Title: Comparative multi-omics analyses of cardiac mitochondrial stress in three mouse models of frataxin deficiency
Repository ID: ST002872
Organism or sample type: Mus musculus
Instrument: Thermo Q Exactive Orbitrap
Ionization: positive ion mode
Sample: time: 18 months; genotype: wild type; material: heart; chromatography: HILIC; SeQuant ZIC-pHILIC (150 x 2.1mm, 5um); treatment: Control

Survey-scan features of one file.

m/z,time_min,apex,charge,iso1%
147.117,15.29,1.0e5,-,-
509.090,15.29,7.5e4,-,-
262.128,15.29,3.1e4,-,-
531.072,15.29,2.6e4,-,-
169.094,15.32,2.8e5,1,5
191.076,15.32,2.4e5,1,7
327.079,15.32,9.1e4,-,-
487.108,15.32,7.0e4,-,-
289.053,15.32,5.5e4,-,-
291.112,15.32,4.7e4,-,-
267.071,15.32,2.8e4,-,-
399.144,15.32,2.5e4,-,-
123.092,15.32,2.2e4,-,-
129.102,15.34,2.4e5,1,7
293.218,15.34,5.3e4,-,-
413.164,15.34,4.2e4,-,-
112.076,15.34,4.1e4,-,-
363.046,15.34,3.9e4,-,-
340.189,15.34,3.9e4,-,-
249.102,15.34,2.9e4,-,-
365.035,15.34,2.8e4,-,-
481.016,15.34,2.6e4,-,-
329.068,15.34,2.6e4,-,-
311.035,15.34,2.6e4,-,-
84.081,15.36,2.4e5,1,7
148.110,15.36,1.6e5,-,-
610.185,15.36,6.5e4,1,31
150.055,15.36,3.8e4,-,-
570.207,15.36,3.4e4,-,-
423.182,15.36,2.7e4,-,-
468.065,15.36,2.7e4,-,-
632.168,15.36,2.5e4,-,-
153.102,15.36,2.5e4,-,-
151.050,15.36,2.2e4,-,-
128.070,15.38,3.2e5,1,7
446.083,15.38,1.3e5,1,16
229.103,15.38,3.7e4,-,-
486.062,15.40,1.1e5,1,16
99.091,15.40,9.5e4,-,-
508.044,15.40,2.4e4,-,-
